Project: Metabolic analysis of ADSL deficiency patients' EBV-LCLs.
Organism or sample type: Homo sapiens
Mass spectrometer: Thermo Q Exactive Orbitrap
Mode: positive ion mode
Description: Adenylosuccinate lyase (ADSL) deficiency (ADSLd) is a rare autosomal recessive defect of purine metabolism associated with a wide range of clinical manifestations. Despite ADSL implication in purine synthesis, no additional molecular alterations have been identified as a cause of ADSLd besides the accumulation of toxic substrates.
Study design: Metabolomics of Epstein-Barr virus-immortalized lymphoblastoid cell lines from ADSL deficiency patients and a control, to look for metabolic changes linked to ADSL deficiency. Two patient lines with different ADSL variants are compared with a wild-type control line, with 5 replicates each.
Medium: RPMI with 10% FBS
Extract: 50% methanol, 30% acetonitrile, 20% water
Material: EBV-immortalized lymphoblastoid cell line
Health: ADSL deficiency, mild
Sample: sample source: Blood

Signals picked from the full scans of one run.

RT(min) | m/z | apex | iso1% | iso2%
9.64 | 72.055 | 2.4e5 | - | -
9.64 | 131.709 | 1.6e5 | - | -
9.64 | 235.025 | 1.1e5 | - | -
9.66 | 365.146 | 4.2e5 | - | -
9.66 | 87.079 | 3.4e5 | - | -
9.66 | 115.050 | 1.5e5 | - | -
9.66 | 91.979 | 1.0e5 | - | -
9.69 | 325.154 | 2.9e5 | - | -
9.69 | 170.033 | 1.6e5 | - | -
9.71 | 249.156 | 2.6e5 | - | -
9.73 | 139.018 | 1.0e6 | - | -
9.73 | 132.050 | 8.5e5 | - | -
9.75 | 104.107 | 6.9e5 | - | -
9.75 | 132.446 | 1.4e5 | - | -
9.75 | 290.135 | 9.0e4 | - | -
9.77 | 132.096 | 8.4e5 | - | -
9.77 | 252.997 | 3.3e5 | - | -
9.77 | 95.024 | 2.7e5 | - | -
9.79 | 168.946 | 3.0e5 | - | -
9.81 | 111.055 | 5.4e5 | - | -
9.81 | 159.077 | 4.4e5 | - | -
9.81 | 108.056 | 4.0e5 | - | -
9.81 | 138.055 | 2.3e5 | - | -
9.81 | 188.092 | 2.1e5 | - | -
9.81 | 245.150 | 1.9e5 | - | -
9.83 | 280.092 | 9.3e5 | - | -
9.83 | 178.059 | 5.7e5 | - | -
9.83 | 98.984 | 3.8e5 | - | -
9.83 | 112.087 | 3.5e5 | - | -
9.83 | 332.186 | 2.9e5 | - | -
9.83 | 174.087 | 2.7e5 | - | -
9.83 | 151.033 | 1.9e5 | - | -
9.85 | 140.011 | 2.2e5 | - | -
9.85 | 231.098 | 1.6e5 | - | -
9.85 | 184.097 | 1.3e5 | - | -
9.85 | 199.108 | 1.2e5 | - | -
9.85 | 184.073 | 1.2e5 | - | -
9.85 | 496.420 | 1.0e5 | - | -
9.88 | 139.018 | 1.0e6 | - | -
9.88 | 157.074 | 1.9e5 | - | -
9.88 | 103.087 | 1.4e5 | - | -
9.88 | 92.016 | 1.3e5 | - | -
9.88 | 208.128 | 1.2e5 | - | -
9.88 | 230.186 | 1.1e5 | - | -
9.88 | 269.111 | 1.0e5 | - | -
9.88 | 187.999 | 1.0e5 | - | -
9.88 | 190.050 | 1.0e5 | - | -
9.88 | 254.139 | 9.4e4 | - | -
9.88 | 179.107 | 8.1e4 | - | -
9.90 | 349.118 | 6.9e5 | - | -
9.90 | 261.121 | 3.3e5 | - | -
9.90 | 193.984 | 3.2e5 | - | -
9.90 | 153.991 | 3.0e5 | - | -
9.90 | 257.149 | 2.1e5 | - | -
9.90 | 142.086 | 2.0e5 | - | -
9.90 | 198.124 | 1.9e5 | - | -
9.90 | 350.326 | 1.5e5 | - | -
9.90 | 126.137 | 1.5e5 | - | -
9.90 | 170.081 | 1.5e5 | - | -
9.90 | 185.092 | 1.4e5 | - | -
9.90 | 261.108 | 1.4e5 | - | -
9.90 | 111.075 | 1.0e5 | - | -
9.90 | 174.992 | 9.3e4 | - | -
9.90 | 220.118 | 8.8e4 | - | -
9.90 | 360.047 | 8.5e4 | - | -
9.90 | 161.092 | 8.3e4 | - | -
9.92 | 251.124 | 7.2e5 | 16 | -
9.92 | 234.918 | 2.8e5 | - | -
9.92 | 365.079 | 2.3e5 | - | -
9.92 | 259.955 | 2.1e5 | - | -
9.92 | 335.158 | 1.2e5 | - | -
9.92 | 284.992 | 1.2e5 | - | -
9.92 | 144.066 | 1.2e5 | - | -
9.92 | 185.129 | 1.1e5 | - | -
9.92 | 780.633 | 1.0e5 | - | -
9.92 | 169.097 | 1.0e5 | - | -
9.92 | 212.012 | 9.9e4 | - | -
9.92 | 130.123 | 9.1e4 | - | -
9.92 | 218.110 | 8.8e4 | - | -
9.92 | 358.050 | 8.4e4 | - | -
9.92 | 243.134 | 8.4e4 | - | -
9.92 | 321.115 | 8.3e4 | - | -
9.92 | 115.075 | 7.9e4 | - | -
9.94 | 288.225 | 1.3e5 | - | -
9.94 | 123.092 | 1.3e5 | - | -
9.94 | 203.103 | 1.2e5 | - | -
9.94 | 215.103 | 1.2e5 | - | -
9.94 | 299.948 | 1.2e5 | - | -
9.94 | 215.125 | 1.1e5 | - | -
9.94 | 239.089 | 1.1e5 | - | -
9.94 | 152.071 | 1.1e5 | - | -
9.94 | 256.059 | 9.9e4 | - | -
9.94 | 202.922 | 9.9e4 | - | -
9.94 | 191.128 | 9.8e4 | - | -
9.94 | 154.086 | 9.8e4 | - | -
9.94 | 275.258 | 9.6e4 | - | -
9.94 | 206.102 | 8.9e4 | - | -
9.94 | 430.071 | 8.9e4 | - | -
9.94 | 203.956 | 8.3e4 | - | -
9.94 | 163.054 | 8.2e4 | - | -
9.96 | 127.050 | 2.4e5 | - | -
9.96 | 191.111 | 2.3e5 | - | -
9.96 | 172.097 | 2.0e5 | - | -
9.96 | 186.076 | 1.9e5 | - | -
9.96 | 139.050 | 1.9e5 | - | -
9.96 | 193.095 | 1.7e5 | - | -
9.96 | 125.107 | 1.7e5 | - | -
9.96 | 144.928 | 1.6e5 | - | -
9.96 | 204.087 | 1.6e5 | - | -
9.96 | 112.023 | 1.5e5 | - | -
9.96 | 111.044 | 1.3e5 | - | -
9.96 | 226.068 | 1.3e5 | - | -
9.96 | 244.118 | 1.3e5 | - | -
9.96 | 354.285 | 1.3e5 | - | -
9.96 | 290.161 | 1.2e5 | - | -
9.96 | 200.128 | 1.1e5 | - | -
9.96 | 229.118 | 1.1e5 | - | -
9.96 | 137.984 | 1.1e5 | - | -
9.96 | 177.055 | 1.1e5 | - | -
9.96 | 298.097 | 1.0e5 | - | -
9.96 | 210.170 | 1.0e5 | - | -
9.96 | 432.068 | 9.8e4 | - | -
9.96 | 232.118 | 9.3e4 | - | -
9.96 | 226.107 | 9.2e4 | - | -
9.96 | 191.093 | 8.7e4 | - | -
9.96 | 197.117 | 8.4e4 | - | -
9.98 | 136.062 | 5.2e5 | - | -
9.98 | 145.986 | 3.5e5 | - | -
9.98 | 176.092 | 2.0e5 | - | -
9.98 | 332.999 | 1.7e5 | - | -
9.98 | 222.170 | 1.7e5 | - | -
9.98 | 149.100 | 1.4e5 | - | -
9.98 | 212.082 | 1.4e5 | - | -
9.98 | 168.123 | 1.3e5 | - | -
9.98 | 309.204 | 1.2e5 | - | -
9.98 | 149.117 | 1.2e5 | - | -
9.98 | 205.118 | 1.1e5 | - | -
9.98 | 186.112 | 1.0e5 | - | -
9.98 | 206.140 | 9.9e4 | - | -
9.98 | 166.086 | 9.7e4 | - | -
9.98 | 168.069 | 9.7e4 | - | -
9.98 | 171.103 | 9.6e4 | - | -
9.98 | 280.164 | 9.5e4 | - | -
9.98 | 212.178 | 9.5e4 | - | -
9.98 | 175.108 | 9.3e4 | - | -
9.98 | 240.171 | 9.1e4 | - | -
9.98 | 235.154 | 8.2e4 | - | -
9.98 | 247.129 | 8.1e4 | - | -
9.98 | 316.162 | 8.0e4 | - | -
10.00 | 240.142 | 2.7e5 | - | -
10.00 | 146.081 | 1.8e5 | - | -
10.00 | 145.134 | 1.3e5 | - | -
10.00 | 271.166 | 1.3e5 | - | -
10.00 | 198.113 | 1.1e5 | - | -
10.00 | 320.243 | 1.0e5 | - | -
10.00 | 216.123 | 1.0e5 | - | -
10.00 | 109.076 | 1.0e5 | - | -
10.00 | 246.134 | 1.0e5 | - | -
10.00 | 274.910 | 1.0e5 | - | -
10.00 | 231.134 | 9.1e4 | - | -
10.00 | 236.081 | 8.4e4 | - | -
10.00 | 142.123 | 8.3e4 | - | -
10.02 | 158.081 | 2.3e5 | - | -
10.02 | 202.107 | 1.2e5 | - | -
10.02 | 218.102 | 1.0e5 | - | -
10.02 | 212.181 | 9.9e4 | - | -
10.02 | 375.198 | 9.9e4 | - | -
10.02 | 174.076 | 9.5e4 | - | -
10.02 | 180.102 | 9.3e4 | - | -
10.02 | 112.076 | 8.0e4 | - | -
10.05 | 90.091 | 4.6e5 | - | -
10.05 | 536.165 | 1.8e5 | - | -
10.05 | 333.169 | 1.6e5 | - | -
10.05 | 332.005 | 1.5e5 | - | -
10.05 | 526.431 | 1.5e5 | - | -
10.05 | 170.129 | 1.4e5 | - | -
10.05 | 253.015 | 1.3e5 | - | -
10.05 | 193.134 | 1.3e5 | - | -
10.05 | 74.060 | 1.2e5 | - | -
10.05 | 295.166 | 1.1e5 | - | -
10.05 | 236.113 | 1.0e5 | - | -
10.05 | 183.102 | 9.9e4 | - | -
10.05 | 225.123 | 9.8e4 | - | -
10.05 | 237.170 | 9.5e4 | - | -
10.05 | 112.051 | 9.2e4 | - | -
10.05 | 140.071 | 9.2e4 | - | -
10.05 | 200.201 | 8.8e4 | - | -
10.05 | 154.044 | 8.7e4 | - | -
10.05 | 610.183 | 8.6e4 | - | -
10.07 | 213.022 | 2.3e5 | - | -
10.07 | 217.129 | 2.1e5 | - | -
10.07 | 187.108 | 2.0e5 | - | -
10.07 | 383.217 | 1.6e5 | - | -
10.07 | 228.123 | 1.5e5 | - | -
10.07 | 174.113 | 1.3e5 | - | -
10.07 | 237.911 | 1.1e5 | - | -
10.07 | 156.102 | 1.1e5 | - | -
10.09 | 216.067 | 9.6e5 | - | -
10.09 | 656.251 | 2.9e5 | - | -
10.09 | 123.055 | 2.5e5 | - | -
10.09 | 192.040 | 2.4e5 | - | -
10.09 | 251.054 | 2.1e5 | - | -
10.09 | 367.164 | 1.8e5 | - | -
10.09 | 263.074 | 1.8e5 | - | -
10.09 | 186.124 | 1.8e5 | - | -
10.09 | 232.040 | 1.5e5 | - | -
10.09 | 272.150 | 1.5e5 | - | -
10.11 | 214.099 | 5.9e5 | - | -
10.11 | 339.621 | 5.7e5 | - | -
10.11 | 275.104 | 4.8e5 | - | -
10.11 | 248.035 | 3.2e5 | - | -
10.11 | 381.146 | 1.9e5 | - | -
10.11 | 72.081 | 1.8e5 | - | -
10.13 | 359.091 | 7.4e5 | - | -
10.13 | 219.174 | 4.6e5 | - | -
10.13 | 140.068 | 1.7e5 | - | -
10.15 | 527.142 | 7.3e5 | - | -
10.15 | 391.284 | 2.4e5 | - | -
10.17 | 337.109 | 1.0e6 | - | -
10.17 | 147.026 | 9.1e5 | - | -
10.17 | 380.146 | 8.8e5 | - | -
10.17 | 147.127 | 4.5e5 | - | -
10.17 | 505.160 | 3.5e5 | - | -
10.17 | 810.131 | 2.4e5 | - | -
10.17 | 130.031 | 2.0e5 | - | -
10.17 | 380.337 | 1.3e5 | - | -
10.17 | 91.980 | 8.8e4 | - | -
10.19 | 147.086 | 9.6e5 | - | -
10.19 | 130.043 | 8.6e5 | - | -
10.19 | 130.091 | 7.8e5 | - | -
10.19 | 147.063 | 7.2e5 | - | -
10.19 | 130.059 | 5.3e5 | - | -
10.19 | 147.066 | 5.3e5 | - | -
10.19 | 130.066 | 5.2e5 | - | -
10.19 | 130.038 | 4.0e5 | - | -
10.21 | 695.191 | 2.7e5 | - | -
10.21 | 85.052 | 1.2e5 | - | -
10.21 | 357.180 | 9.4e4 | - | -
10.23 | 80.049 | 3.0e5 | - | -
10.23 | 75.031 | 9.2e4 | - | -
10.25 | 423.183 | 4.8e5 | - | -
10.25 | 293.145 | 4.8e5 | - | -
10.25 | 340.154 | 4.3e5 | - | -
10.25 | 210.085 | 3.1e5 | - | -
10.25 | 205.144 | 3.1e5 | - | -
10.25 | 74.024 | 1.0e5 | - | -
10.25 | 88.039 | 9.9e4 | - | -
10.25 | 461.139 | 8.9e4 | - | -
10.27 | 147.027 | 9.0e5 | - | -
10.27 | 130.009 | 5.1e5 | - | -
10.27 | 130.059 | 4.9e5 | - | -
10.27 | 193.058 | 2.7e5 | - | -
10.27 | 112.039 | 2.5e5 | - | -
10.27 | 570.178 | 2.3e5 | - | -
10.27 | 172.074 | 2.1e5 | - | -
10.29 | 323.094 | 2.6e5 | - | -
10.29 | 173.081 | 2.5e5 | - | -
10.29 | 126.137 | 2.0e5 | - | -
10.32 | 116.034 | 6.2e5 | - | -
10.32 | 301.112 | 3.4e5 | - | -
10.34 | 171.149 | 5.7e5 | - | -
10.34 | 345.076 | 5.1e5 | - | -
10.34 | 513.127 | 3.7e5 | - | -
10.34 | 131.056 | 3.1e5 | - | -
10.34 | 427.154 | 2.3e5 | - | -
10.34 | 222.170 | 2.2e5 | - | -
10.34 | 252.049 | 2.1e5 | - | -
10.34 | 178.059 | 2.0e5 | - | -
10.34 | 332.005 | 1.8e5 | - | -
10.34 | 491.145 | 1.7e5 | - | -
10.36 | 157.170 | 8.7e5 | - | -
10.36 | 87.055 | 5.4e5 | - | -
10.36 | 388.112 | 3.5e5 | - | -
10.36 | 253.180 | 2.6e5 | - | -
10.36 | 212.065 | 2.4e5 | - | -
10.36 | 138.055 | 2.4e5 | - | -
10.36 | 139.050 | 1.7e5 | - | -
10.36 | 499.111 | 1.5e5 | - | -
10.36 | 208.127 | 1.5e5 | - | -
10.36 | 186.124 | 1.4e5 | - | -
10.36 | 109.076 | 1.4e5 | - | -
10.36 | 288.225 | 1.3e5 | - | -
10.36 | 156.138 | 1.3e5 | - | -
10.36 | 130.123 | 1.3e5 | - | -
10.36 | 172.110 | 1.2e5 | - | -
10.36 | 95.024 | 1.1e5 | - | -
10.38 | 98.984 | 3.4e5 | - | -
10.38 | 135.102 | 2.3e5 | - | -
10.38 | 212.128 | 2.0e5 | - | -
10.38 | 213.022 | 1.8e5 | - | -
10.38 | 301.143 | 1.7e5 | - | -
10.38 | 149.117 | 1.6e5 | - | -
10.38 | 331.060 | 1.5e5 | - | -
10.38 | 205.108 | 1.4e5 | - | -
10.38 | 156.102 | 1.2e5 | - | -
10.38 | 101.107 | 1.2e5 | - | -
10.38 | 197.117 | 1.1e5 | - | -
10.40 | 111.067 | 2.6e5 | - | -
10.40 | 332.999 | 1.4e5 | - | -
10.40 | 131.082 | 1.4e5 | - | -
10.40 | 162.985 | 1.2e5 | - | -
10.40 | 110.060 | 1.2e5 | - | -
10.40 | 210.113 | 1.0e5 | - | -
10.40 | 236.113 | 9.2e4 | - | -
10.40 | 169.134 | 8.8e4 | - | -
10.42 | 217.017 | 1.8e5 | - | -
10.42 | 424.363 | 1.6e5 | - | -
10.42 | 208.108 | 1.5e5 | - | -
10.42 | 231.033 | 1.5e5 | - | -
10.42 | 199.007 | 1.3e5 | - | -
10.42 | 133.080 | 1.3e5 | - | -
10.42 | 175.108 | 1.3e5 | - | -
10.42 | 174.087 | 1.2e5 | - | -
10.42 | 152.071 | 1.2e5 | - | -
10.42 | 134.081 | 1.1e5 | - | -
10.42 | 290.161 | 1.1e5 | - | -
10.42 | 163.054 | 1.1e5 | - | -
10.42 | 155.107 | 1.0e5 | - | -
10.42 | 237.196 | 9.6e4 | - | -
10.42 | 177.055 | 9.0e4 | - | -
10.42 | 537.166 | 8.7e4 | - | -
10.42 | 253.015 | 8.7e4 | - | -
10.42 | 184.097 | 8.1e4 | - | -
10.42 | 86.096 | 8.0e4 | - | -
10.44 | 128.071 | 9.1e5 | - | -
10.44 | 106.075 | 1.8e5 | - | -
10.44 | 162.112 | 1.7e5 | - | -
10.44 | 271.166 | 1.5e5 | - | -
10.44 | 350.326 | 1.3e5 | - | -
10.44 | 204.123 | 1.2e5 | - | -
10.44 | 158.096 | 1.1e5 | - | -
10.46 | 127.087 | 2.7e5 | - | -
10.46 | 405.199 | 2.6e5 | - | -
10.46 | 146.165 | 2.1e5 | - | -
10.46 | 168.946 | 1.7e5 | - | -
10.46 | 234.918 | 1.7e5 | - | -
10.46 | 432.068 | 1.5e5 | - | -
10.46 | 167.082 | 1.4e5 | - | -
10.46 | 199.108 | 1.2e5 | - | -
10.46 | 295.166 | 1.1e5 | - | -
10.46 | 168.066 | 1.0e5 | - | -
10.46 | 137.984 | 9.9e4 | - | -
10.46 | 166.086 | 9.8e4 | - | -
10.46 | 185.129 | 9.5e4 | - | -
10.46 | 226.107 | 9.3e4 | - | -
10.46 | 335.158 | 8.9e4 | - | -
10.46 | 171.104 | 8.8e4 | - | -
10.46 | 180.102 | 8.8e4 | - | -
10.46 | 140.068 | 8.4e4 | - | -
10.46 | 280.164 | 8.3e4 | - | -
10.46 | 198.185 | 8.3e4 | - | -
10.49 | 104.075 | 3.1e5 | - | -
10.49 | 104.060 | 1.6e5 | - | -
10.49 | 144.928 | 1.2e5 | - | -
10.49 | 123.092 | 1.1e5 | - | -
10.49 | 228.269 | 1.0e5 | - | -
10.49 | 372.186 | 1.0e5 | - | -
10.49 | 131.118 | 9.0e4 | - | -
10.49 | 112.051 | 8.3e4 | - | -
10.49 | 172.133 | 7.9e4 | - | -
10.51 | 176.103 | 1.8e5 | - | -
10.51 | 342.202 | 1.3e5 | - | -
10.51 | 430.072 | 1.2e5 | - | -
10.51 | 104.099 | 8.6e4 | - | -
10.51 | 317.154 | 8.6e4 | - | -
10.53 | 666.132 | 5.7e5 | 26 | -
10.53 | 426.047 | 2.5e5 | - | -
10.53 | 392.034 | 1.3e5 | - | -
10.53 | 105.954 | 1.1e5 | - | -
10.53 | 201.160 | 9.2e4 | - | -
10.53 | 191.128 | 9.2e4 | - | -
10.53 | 218.110 | 8.2e4 | - | -
10.53 | 154.044 | 8.0e4 | - | -
10.55 | 370.052 | 2.1e5 | - | -
10.55 | 114.066 | 1.7e5 | - | -
10.55 | 304.300 | 1.6e5 | - | -
10.55 | 139.050 | 1.6e5 | - | -
10.55 | 212.129 | 1.5e5 | - | -
10.55 | 215.125 | 8.8e4 | - | -
10.55 | 235.154 | 8.5e4 | - | -
10.55 | 323.145 | 8.3e4 | - | -
10.55 | 160.181 | 8.3e4 | - | -
10.55 | 220.118 | 8.1e4 | - | -
10.57 | 261.121 | 3.0e5 | - | -
10.57 | 94.065 | 1.9e5 | - | -
10.57 | 257.149 | 1.8e5 | - | -
10.57 | 185.092 | 1.4e5 | - | -
10.57 | 193.134 | 1.3e5 | - | -
10.57 | 447.160 | 1.3e5 | - | -
10.57 | 637.134 | 1.3e5 | - | -
10.57 | 214.006 | 1.2e5 | - | -
10.57 | 104.082 | 1.2e5 | - | -
10.57 | 100.039 | 1.0e5 | - | -
10.57 | 221.138 | 9.9e4 | - | -
10.57 | 142.123 | 9.8e4 | - | -
10.57 | 107.070 | 9.0e4 | - | -
10.57 | 87.092 | 8.8e4 | - | -
10.57 | 563.142 | 8.1e4 | - | -
10.59 | 352.055 | 9.6e5 | - | -
10.59 | 559.158 | 8.6e5 | 22 | -
